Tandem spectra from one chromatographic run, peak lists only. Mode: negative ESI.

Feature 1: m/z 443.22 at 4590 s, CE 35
337.23 [67]  353.17 [71]  363.09 [66]  388.22 [98]  397.13 [58]  398.82 [48]  407.20 [42]  408.23 [55]  413.56 [44]  425.39 [100]

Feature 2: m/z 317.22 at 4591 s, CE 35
299.24 [100]  301.23 [3]

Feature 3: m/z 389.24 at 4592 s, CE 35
247.08 [27]  261.24 [27]  275.24 [37]  289.18 [36]  303.44 [11]  329.32 [10]  343.01 [15]  370.63 [17]  371.33 [100]  373.11 [12]

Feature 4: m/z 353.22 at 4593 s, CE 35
259.14 [13]  269.15 [5]  277.39 [5]  285.23 [4]  307.11 [4]  309.19 [9]  311.34 [4]  317.32 [3]  335.32 [100]  337.35 [23]

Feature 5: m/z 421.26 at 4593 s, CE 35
152.90 [14]  325.34 [60]  326.16 [15]  339.52 [28]  357.36 [91]  374.94 [68]  379.19 [15]  385.10 [16]  403.24 [100]  405.07 [13]

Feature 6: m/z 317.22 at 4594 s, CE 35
299.27 [100]  301.34 [3]

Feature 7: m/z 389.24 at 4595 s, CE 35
233.18 [38]  247.16 [60]  261.24 [45]  275.24 [89]  289.30 [66]  301.24 [25]  303.35 [41]  343.33 [21]  370.71 [53]  371.36 [100]

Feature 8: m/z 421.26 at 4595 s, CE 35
321.55 [17]  325.41 [23]  339.25 [23]  357.40 [38]  359.44 [25]  364.52 [15]  375.11 [25]  377.21 [40]  403.34 [100]  405.25 [19]

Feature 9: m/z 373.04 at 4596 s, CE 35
279.27 [2]  305.07 [2]  313.51 [2]  337.23 [7]  339.36 [2]  354.44 [24]  355.33 [45]  357.10 [100]

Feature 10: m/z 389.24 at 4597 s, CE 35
219.30 [15]  247.22 [21]  261.14 [21]  275.25 [27]  289.10 [11]  339.25 [9]  345.12 [15]  353.15 [22]  371.26 [100]  373.28 [13]

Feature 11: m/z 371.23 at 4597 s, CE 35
227.08 [3]  259.34 [3]  271.22 [3]  285.11 [3]  309.39 [4]  325.14 [5]  327.32 [11]  335.36 [9]  353.34 [100]  355.24 [4]

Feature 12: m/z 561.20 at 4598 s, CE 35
269.28 [14]  307.29 [15]  377.32 [25]  419.27 [18]  425.37 [19]  426.92 [20]  514.30 [34]  515.44 [100]  542.90 [58]  543.60 [27]

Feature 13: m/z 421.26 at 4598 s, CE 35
321.51 [27]  325.18 [31]  339.32 [58]  357.27 [100]  374.94 [57]  377.17 [45]  378.40 [25]  393.86 [60]  402.67 [54]  403.32 [81]

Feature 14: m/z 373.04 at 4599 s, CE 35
312.87 [3]  327.18 [3]  329.31 [3]  336.60 [5]  337.22 [7]  339.16 [2]  354.38 [26]  355.32 [44]  356.12 [3]  357.12 [100]

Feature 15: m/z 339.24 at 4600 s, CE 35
183.06 [11]  245.23 [3]  258.98 [2]  291.31 [3]  295.27 [8]  296.12 [2]  311.43 [3]  321.28 [100]  322.12 [4]  323.35 [19]

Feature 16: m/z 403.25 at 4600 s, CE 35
247.08 [16]  284.90 [12]  317.43 [10]  330.10 [15]  339.38 [54]  357.27 [100]  359.40 [28]  367.33 [22]  385.36 [96]  387.20 [18]

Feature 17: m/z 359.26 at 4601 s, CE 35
315.24 [3]  341.26 [100]  341.93 [3]  343.18 [23]  344.16 [2]

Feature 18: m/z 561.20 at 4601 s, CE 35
337.44 [41]  457.08 [42]  465.17 [27]  514.39 [50]  515.37 [92]  517.24 [29]  520.83 [28]  522.88 [32]  524.01 [29]  542.81 [100]

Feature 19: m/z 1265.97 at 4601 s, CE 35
906.17 [16]  1006.01 [8]  1006.76 [12]  1106.23 [100]  1221.87 [6]  1247.28 [11]  1266.09 [43]

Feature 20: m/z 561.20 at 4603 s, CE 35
314.26 [29]  447.90 [30]  472.39 [53]  481.21 [40]  514.50 [45]  515.31 [100]  520.25 [33]  534.68 [55]  539.38 [56]  542.96 [58]

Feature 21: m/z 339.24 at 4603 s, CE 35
183.05 [2]  271.35 [3]  295.20 [5]  321.26 [100]  322.14 [2]  323.19 [9]

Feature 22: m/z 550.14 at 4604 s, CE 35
201.78 [13]  219.80 [54]  414.26 [11]  454.23 [100]  465.85 [17]  490.47 [11]  503.96 [16]  505.53 [16]  514.16 [51]  534.25 [10]

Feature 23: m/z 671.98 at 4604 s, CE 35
506.28 [57]  579.59 [42]  607.26 [32]  625.05 [73]  625.94 [93]  635.73 [30]  636.51 [40]  653.34 [64]  654.17 [100]  662.88 [75]

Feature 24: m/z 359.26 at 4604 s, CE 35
313.15 [3]  325.26 [4]  339.32 [3]  341.22 [100]  342.16 [2]  343.16 [23]  344.23 [3]

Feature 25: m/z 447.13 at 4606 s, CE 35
148.98 [49]  158.92 [66]  225.16 [63]  347.11 [75]  400.93 [40]  417.27 [100]  428.72 [35]  429.58 [33]  431.28 [46]  432.26 [33]

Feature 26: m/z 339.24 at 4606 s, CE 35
182.94 [7]  245.26 [4]  271.25 [3]  276.24 [2]  277.20 [3]  293.36 [2]  295.29 [9]  321.23 [100]  321.97 [3]  323.31 [17]

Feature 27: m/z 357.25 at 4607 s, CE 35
259.38 [2]  269.04 [2]  313.08 [5]  323.13 [3]  325.20 [3]  340.33 [8]  341.30 [100]  342.66 [5]  343.28 [16]  344.10 [4]

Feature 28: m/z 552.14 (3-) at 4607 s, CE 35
219.76 [20]  221.91 [69]  455.33 [33]  456.32 [100]  506.26 [78]  508.38 [21]  513.82 [15]  515.94 [25]  531.80 [16]  533.70 [41]

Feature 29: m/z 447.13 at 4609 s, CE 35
148.91 [44]  158.94 [31]  225.13 [91]  347.11 [70]  401.25 [27]  411.30 [50]  417.28 [100]  428.65 [96]  429.71 [52]  432.39 [38]

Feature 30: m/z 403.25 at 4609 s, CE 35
144.98 [19]  255.03 [16]  272.95 [14]  311.23 [19]  322.14 [14]  339.21 [35]  357.10 [79]  359.28 [29]  367.14 [17]  385.27 [100]

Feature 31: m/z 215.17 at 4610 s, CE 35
120.95 [8]  129.15 [16]  131.00 [10]  153.13 [16]  154.98 [11]  169.09 [77]  171.06 [82]  185.16 [15]  197.26 [100]  199.14 [58]

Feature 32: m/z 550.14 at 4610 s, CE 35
201.80 [15]  219.89 [73]  279.05 [15]  353.28 [8]  454.25 [100]  491.90 [10]  504.17 [27]  514.38 [22]  531.02 [19]  531.79 [13]

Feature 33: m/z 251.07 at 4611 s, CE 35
178.99 [3]  195.25 [5]  206.98 [16]  209.30 [12]  214.86 [10]  222.06 [5]  223.33 [10]  233.12 [21]  235.31 [3]  251.06 [100]

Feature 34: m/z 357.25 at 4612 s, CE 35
243.10 [4]  257.16 [3]  285.21 [5]  299.37 [3]  311.22 [6]  313.29 [3]  315.33 [4]  323.24 [6]  339.24 [100]  341.12 [17]

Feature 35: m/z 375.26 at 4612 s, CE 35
285.22 [5]  297.50 [8]  313.08 [9]  331.40 [7]  339.33 [38]  343.35 [22]  356.60 [12]  357.28 [100]  358.01 [7]  358.99 [5]

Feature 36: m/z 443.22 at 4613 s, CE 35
253.09 [23]  337.39 [49]  353.23 [70]  397.03 [100]  399.46 [31]  401.06 [34]  406.23 [27]  407.25 [37]  408.43 [54]  425.43 [88]

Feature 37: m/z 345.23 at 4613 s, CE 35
247.27 [8]  249.36 [7]  265.31 [8]  299.20 [9]  300.90 [11]  301.90 [8]  309.33 [12]  311.34 [7]  327.26 [100]  329.62 [7]

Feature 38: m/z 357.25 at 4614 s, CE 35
229.09 [3]  263.29 [3]  271.17 [3]  285.31 [3]  297.31 [3]  313.19 [4]  323.38 [8]  339.26 [100]  340.46 [6]  341.30 [16]

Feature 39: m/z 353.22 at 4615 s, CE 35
182.96 [7]  255.04 [3]  259.30 [12]  285.14 [4]  293.16 [4]  307.42 [8]  309.19 [12]  335.23 [100]  336.10 [3]  337.27 [36]

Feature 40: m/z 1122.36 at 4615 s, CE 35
1065.58 [39]  1094.03 [100]

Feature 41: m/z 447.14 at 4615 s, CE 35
148.89 [36]  225.06 [68]  345.42 [29]  382.61 [24]  401.05 [96]  411.34 [34]  417.32 [100]  428.42 [90]  429.55 [98]  440.71 [25]

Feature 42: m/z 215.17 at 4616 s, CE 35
89.04 [14]  96.70 [9]  146.95 [23]  152.99 [25]  154.84 [28]  169.12 [42]  171.24 [31]  187.22 [30]  197.04 [100]  199.01 [43]

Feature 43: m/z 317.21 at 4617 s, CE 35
299.25 [100]  301.29 [2]

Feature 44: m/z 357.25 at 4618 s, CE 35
243.22 [2]  257.24 [3]  271.18 [5]  273.21 [2]  285.24 [5]  311.16 [3]  313.25 [3]  323.39 [6]  339.27 [100]  341.27 [12]

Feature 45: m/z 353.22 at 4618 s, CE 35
243.17 [3]  259.22 [7]  277.16 [4]  285.18 [3]  307.09 [3]  309.27 [5]  317.20 [6]  335.32 [100]  337.39 [26]  338.16 [3]

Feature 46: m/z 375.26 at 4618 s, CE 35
313.31 [4]  315.15 [4]  329.04 [6]  332.03 [5]  339.39 [7]  341.26 [8]  343.30 [9]  357.36 [100]  357.97 [4]  359.33 [22]

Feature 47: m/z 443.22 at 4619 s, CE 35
259.32 [46]  337.18 [100]  353.35 [76]  371.19 [52]  387.47 [64]  397.12 [96]  399.18 [85]  406.05 [95]  407.21 [77]  408.40 [38]

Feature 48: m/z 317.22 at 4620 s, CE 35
299.23 [100]  301.17 [3]

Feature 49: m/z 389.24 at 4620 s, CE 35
247.15 [17]  261.10 [22]  275.19 [27]  289.39 [20]  303.18 [12]  343.53 [13]  345.13 [17]  353.23 [11]  371.19 [100]  372.36 [12]

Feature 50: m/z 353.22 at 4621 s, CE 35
241.19 [7]  257.12 [6]  259.30 [10]  293.27 [6]  309.19 [8]  317.12 [3]  334.13 [3]  335.29 [100]  336.27 [4]  337.30 [21]

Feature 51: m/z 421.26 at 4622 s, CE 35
271.47 [19]  339.22 [32]  343.52 [33]  357.46 [100]  375.22 [93]  377.49 [26]  385.14 [32]  400.92 [25]  403.11 [72]  404.07 [36]

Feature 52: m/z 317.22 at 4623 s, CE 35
299.25 [100]  301.21 [3]

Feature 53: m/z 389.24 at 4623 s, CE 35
219.17 [22]  233.14 [23]  247.15 [14]  261.24 [20]  275.17 [61]  289.27 [60]  303.31 [14]  329.36 [24]  371.34 [100]  373.41 [14]

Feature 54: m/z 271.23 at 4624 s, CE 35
135.10 [5]  197.11 [4]  199.34 [4]  209.17 [46]  211.22 [6]  225.27 [25]  227.18 [38]  229.04 [4]  253.21 [100]  255.14 [19]

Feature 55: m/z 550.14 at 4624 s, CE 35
168.75 [6]  201.79 [8]  219.93 [55]  417.46 [9]  454.37 [100]  462.08 [7]  504.07 [25]  514.44 [14]  532.18 [7]  534.56 [8]

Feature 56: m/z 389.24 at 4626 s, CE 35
205.03 [15]  233.12 [17]  247.04 [26]  261.27 [16]  275.23 [50]  289.27 [50]  303.17 [23]  345.29 [17]  371.35 [100]  372.26 [13]

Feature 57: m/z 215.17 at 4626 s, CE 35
105.95 [4]  146.93 [8]  153.08 [5]  169.29 [27]  171.14 [44]  183.14 [4]  187.16 [3]  197.13 [100]  197.82 [3]  199.06 [23]

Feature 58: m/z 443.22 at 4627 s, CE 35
277.19 [18]  353.46 [23]  368.83 [26]  387.36 [38]  397.50 [84]  399.95 [22]  406.86 [81]  408.11 [17]  425.03 [100]  426.24 [22]

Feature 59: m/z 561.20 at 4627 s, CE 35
208.82 [28]  480.03 [27]  481.29 [19]  494.81 [100]  509.74 [67]  515.17 [50]  516.67 [61]  532.24 [18]  542.09 [21]  543.87 [39]

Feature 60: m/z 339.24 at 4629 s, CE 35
183.10 [3]  241.48 [3]  270.94 [2]  295.17 [8]  311.26 [3]  321.30 [100]  322.10 [3]  323.37 [22]

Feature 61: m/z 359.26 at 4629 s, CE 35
341.30 [100]  342.14 [3]  343.32 [9]

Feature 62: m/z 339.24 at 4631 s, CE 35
183.04 [4]  197.01 [2]  277.28 [2]  285.23 [2]  291.09 [2]  295.05 [4]  311.36 [2]  321.21 [100]  321.97 [3]  323.29 [21]

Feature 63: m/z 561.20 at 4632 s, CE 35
169.06 [17]  271.13 [17]  328.20 [27]  351.34 [16]  465.36 [32]  493.14 [13]  514.63 [59]  515.40 [88]  517.13 [58]  542.72 [100]

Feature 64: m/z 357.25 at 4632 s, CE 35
268.95 [3]  313.10 [2]  315.39 [2]  323.35 [5]  325.35 [4]  340.44 [5]  341.35 [100]  342.70 [2]  343.40 [8]

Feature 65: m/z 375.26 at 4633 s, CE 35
283.34 [4]  306.51 [6]  315.45 [3]  329.32 [8]  331.16 [9]  339.02 [11]  339.74 [4]  343.14 [10]  357.29 [100]  359.24 [5]

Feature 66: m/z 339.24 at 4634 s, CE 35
183.00 [6]  268.82 [4]  291.03 [3]  293.11 [2]  295.11 [9]  321.28 [100]  322.18 [3]  323.34 [13]

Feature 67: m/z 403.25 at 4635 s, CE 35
173.24 [11]  201.26 [9]  211.07 [9]  232.95 [9]  271.21 [15]  297.16 [11]  339.44 [36]  357.18 [66]  385.11 [100]  387.16 [10]

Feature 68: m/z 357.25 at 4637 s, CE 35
313.16 [4]  315.12 [3]  340.33 [3]  341.32 [100]  342.23 [3]  343.30 [12]

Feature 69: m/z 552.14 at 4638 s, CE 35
203.79 [34]  219.90 [55]  221.90 [100]  455.38 [21]  456.27 [95]  491.41 [17]  506.10 [52]  514.36 [56]  516.18 [73]  534.03 [41]

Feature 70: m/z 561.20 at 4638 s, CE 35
417.42 [12]  441.27 [11]  469.32 [15]  493.56 [13]  498.34 [18]  515.25 [100]  524.43 [10]  542.96 [72]  543.88 [20]  552.23 [14]

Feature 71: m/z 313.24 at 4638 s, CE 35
183.25 [5]  251.32 [15]  253.34 [14]  267.28 [13]  269.22 [34]  277.28 [13]  283.26 [4]  293.47 [10]  295.20 [100]  297.27 [8]

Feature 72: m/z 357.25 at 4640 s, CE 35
245.17 [3]  257.29 [3]  271.11 [3]  297.39 [5]  299.28 [4]  311.13 [5]  313.32 [5]  323.25 [8]  339.26 [100]  341.20 [15]

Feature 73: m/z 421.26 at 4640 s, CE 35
151.22 [16]  229.29 [44]  290.94 [16]  325.41 [32]  339.31 [50]  341.16 [19]  343.40 [33]  357.34 [100]  377.37 [35]  403.38 [77]

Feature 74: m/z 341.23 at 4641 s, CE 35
182.90 [3]  279.29 [21]  295.33 [10]  297.32 [9]  305.32 [13]  322.73 [19]  323.34 [100]  324.14 [5]  325.27 [23]

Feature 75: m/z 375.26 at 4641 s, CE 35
221.04 [11]  263.30 [5]  313.37 [7]  331.18 [12]  339.56 [6]  341.23 [5]  343.52 [15]  353.62 [5]  357.26 [100]  359.31 [18]

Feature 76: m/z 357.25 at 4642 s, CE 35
243.23 [3]  285.27 [4]  299.42 [2]  313.23 [3]  315.20 [2]  321.12 [2]  323.41 [7]  339.30 [100]  340.80 [3]  341.50 [12]

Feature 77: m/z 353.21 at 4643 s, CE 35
183.08 [5]  194.06 [2]  257.21 [3]  259.28 [11]  281.17 [3]  291.22 [2]  306.98 [5]  309.11 [8]  335.25 [100]  337.20 [23]

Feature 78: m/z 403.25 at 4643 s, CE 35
164.15 [14]  276.08 [12]  297.10 [16]  304.94 [11]  318.05 [23]  339.52 [13]  357.19 [76]  367.17 [27]  385.27 [100]  386.12 [21]

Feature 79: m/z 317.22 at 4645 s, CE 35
299.26 [100]  301.26 [3]

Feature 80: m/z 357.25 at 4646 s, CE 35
215.11 [2]  243.46 [2]  271.23 [4]  285.29 [4]  299.30 [2]  311.03 [2]  313.32 [5]  323.30 [6]  339.26 [100]  341.35 [14]

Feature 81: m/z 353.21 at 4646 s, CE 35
199.08 [3]  239.19 [3]  257.24 [3]  259.32 [21]  285.26 [4]  295.49 [3]  307.20 [3]  317.62 [4]  335.25 [100]  337.38 [20]

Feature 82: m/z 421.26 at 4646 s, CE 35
325.23 [57]  339.40 [33]  341.25 [28]  357.33 [62]  375.07 [38]  377.27 [32]  385.21 [47]  386.35 [25]  403.15 [100]  404.12 [14]

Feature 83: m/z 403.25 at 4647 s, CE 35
257.29 [12]  331.06 [18]  339.36 [80]  355.31 [19]  357.11 [91]  359.16 [43]  367.10 [56]  368.29 [23]  385.28 [100]  387.56 [14]

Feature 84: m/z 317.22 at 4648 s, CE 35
299.27 [100]  301.28 [3]

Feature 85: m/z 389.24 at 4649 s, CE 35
219.10 [17]  233.12 [8]  247.07 [14]  261.28 [23]  275.21 [33]  289.34 [49]  303.25 [15]  353.33 [12]  371.27 [100]  372.40 [11]

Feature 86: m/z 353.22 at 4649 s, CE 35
255.05 [4]  259.31 [16]  285.25 [4]  309.18 [5]  311.42 [4]  316.02 [4]  317.55 [5]  335.21 [100]  336.68 [7]  337.34 [21]

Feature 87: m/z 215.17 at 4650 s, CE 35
121.10 [5]  153.17 [17]  155.09 [5]  169.21 [15]  170.85 [20]  171.53 [8]  179.20 [5]  184.80 [6]  197.10 [100]  198.99 [6]

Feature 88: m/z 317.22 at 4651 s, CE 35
299.25 [100]  301.35 [3]

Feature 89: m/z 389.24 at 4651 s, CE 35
219.14 [21]  233.19 [19]  247.13 [14]  261.23 [25]  275.15 [20]  287.15 [15]  289.37 [26]  342.98 [26]  353.03 [14]  371.19 [100]

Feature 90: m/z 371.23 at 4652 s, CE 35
313.18 [2]  325.24 [5]  327.34 [4]  335.37 [5]  353.34 [100]  355.40 [6]

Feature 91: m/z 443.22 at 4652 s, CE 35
223.29 [12]  277.39 [23]  335.38 [49]  339.26 [13]  353.46 [47]  384.69 [23]  387.61 [37]  397.19 [36]  407.40 [16]  425.41 [100]

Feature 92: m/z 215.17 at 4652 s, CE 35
92.96 [10]  127.99 [11]  142.51 [7]  153.14 [17]  155.25 [21]  169.11 [37]  171.05 [45]  179.29 [12]  197.05 [100]  199.13 [48]

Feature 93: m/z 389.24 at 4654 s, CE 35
219.13 [17]  247.26 [17]  261.29 [22]  275.08 [36]  287.34 [14]  289.37 [44]  303.30 [17]  357.31 [15]  370.71 [30]  371.43 [100]

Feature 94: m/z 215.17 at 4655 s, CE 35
90.98 [9]  153.04 [23]  155.11 [9]  169.06 [16]  171.14 [56]  179.05 [12]  184.83 [9]  186.88 [8]  197.18 [100]  199.08 [11]

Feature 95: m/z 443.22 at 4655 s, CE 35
347.14 [30]  353.38 [100]  355.42 [56]  387.44 [27]  397.25 [24]  406.26 [60]  407.31 [48]  408.38 [60]  424.67 [62]  425.53 [36]

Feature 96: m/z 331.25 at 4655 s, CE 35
251.17 [3]  268.18 [3]  285.08 [4]  295.30 [2]  311.99 [2]  313.29 [100]  315.40 [3]

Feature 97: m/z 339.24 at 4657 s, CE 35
183.06 [6]  295.12 [5]  311.34 [4]  321.29 [100]  323.25 [15]

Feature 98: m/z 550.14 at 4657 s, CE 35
219.93 [60]  337.83 [17]  454.15 [100]  495.29 [8]  503.50 [16]  505.42 [10]  514.32 [36]  531.30 [28]  532.52 [20]  541.22 [9]

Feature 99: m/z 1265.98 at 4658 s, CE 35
1006.26 [89]  1101.57 [100]  1105.47 [14]  1106.22 [88]  1150.67 [19]  1162.69 [98]  1248.78 [41]  1266.22 [86]

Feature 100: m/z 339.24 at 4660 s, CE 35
183.01 [6]  184.11 [3]  271.27 [3]  293.21 [2]  295.07 [9]  321.27 [100]  321.97 [2]  323.32 [12]

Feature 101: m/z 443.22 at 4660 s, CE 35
347.15 [28]  353.32 [47]  399.24 [37]  406.17 [21]  407.26 [70]  408.29 [30]  415.43 [30]  416.51 [25]  424.60 [46]  425.45 [100]

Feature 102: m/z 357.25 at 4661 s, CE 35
315.24 [3]  325.26 [2]  340.52 [5]  341.35 [100]  343.32 [15]

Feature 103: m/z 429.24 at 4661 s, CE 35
299.36 [56]  321.25 [34]  339.21 [66]  341.15 [100]  361.15 [55]  383.42 [37]  385.23 [64]  393.56 [68]  411.29 [53]  411.96 [33]

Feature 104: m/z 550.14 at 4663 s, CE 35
219.94 [87]  372.36 [5]  454.22 [100]  504.21 [11]  508.61 [8]  514.03 [26]  517.44 [8]  531.81 [19]  536.56 [7]  542.08 [5]

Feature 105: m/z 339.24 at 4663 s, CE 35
183.07 [9]  295.18 [8]  311.06 [2]  321.25 [100]  323.38 [18]

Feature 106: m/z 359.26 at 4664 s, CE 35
297.38 [3]  315.33 [2]  325.29 [2]  340.17 [4]  341.27 [100]  342.52 [4]  343.32 [10]

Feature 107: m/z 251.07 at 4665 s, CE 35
122.82 [4]  183.15 [4]  195.26 [8]  207.08 [26]  207.99 [11]  209.06 [23]  222.49 [11]  223.28 [3]  233.18 [14]  251.13 [100]

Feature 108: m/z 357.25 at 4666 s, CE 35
215.14 [2]  313.11 [3]  315.32 [2]  323.33 [2]  325.28 [3]  341.30 [100]  343.07 [12]

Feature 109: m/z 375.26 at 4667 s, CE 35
285.42 [6]  313.31 [4]  315.37 [10]  329.21 [13]  331.29 [8]  339.26 [5]  343.27 [18]  356.31 [7]  357.27 [100]  359.16 [50]

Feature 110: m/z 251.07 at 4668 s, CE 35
183.10 [19]  192.79 [10]  194.79 [9]  207.29 [24]  208.32 [14]  209.20 [26]  215.02 [11]  223.16 [23]  233.14 [11]  251.13 [100]

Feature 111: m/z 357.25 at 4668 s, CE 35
243.13 [3]  255.29 [3]  257.22 [3]  271.30 [3]  273.37 [2]  285.24 [3]  295.37 [2]  323.39 [9]  339.31 [100]  341.20 [15]

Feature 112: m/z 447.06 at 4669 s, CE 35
208.91 [10]  225.01 [100]  301.05 [4]  366.98 [4]  400.22 [10]  403.09 [4]  410.14 [8]  411.29 [14]  428.83 [8]  429.53 [9]

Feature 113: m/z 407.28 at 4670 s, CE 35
310.95 [11]  329.26 [3]  343.24 [4]  361.08 [3]  389.28 [100]

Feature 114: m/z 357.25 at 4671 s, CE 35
257.04 [3]  271.24 [4]  285.22 [5]  299.35 [4]  311.38 [4]  313.19 [3]  321.66 [3]  323.22 [8]  339.21 [100]  341.30 [21]

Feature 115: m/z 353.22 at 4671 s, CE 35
157.34 [4]  237.36 [3]  257.11 [3]  259.24 [15]  285.37 [3]  309.16 [12]  317.23 [4]  335.34 [100]  336.19 [3]  337.33 [24]

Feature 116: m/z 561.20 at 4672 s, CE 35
473.42 [16]  487.15 [13]  500.24 [13]  514.43 [22]  515.30 [68]  516.07 [20]  517.05 [19]  525.21 [18]  537.98 [15]  543.15 [100]

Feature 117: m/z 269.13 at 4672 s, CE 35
98.88 [12]  111.04 [8]  126.95 [8]  207.25 [44]  209.36 [7]  223.13 [9]  225.19 [56]  249.19 [8]  251.25 [100]  253.52 [8]

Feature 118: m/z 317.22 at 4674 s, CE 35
299.26 [100]  301.29 [3]

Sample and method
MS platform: LTQ-FT (Thermo Fisher Scientific)
Sample: blank or medium control
Study: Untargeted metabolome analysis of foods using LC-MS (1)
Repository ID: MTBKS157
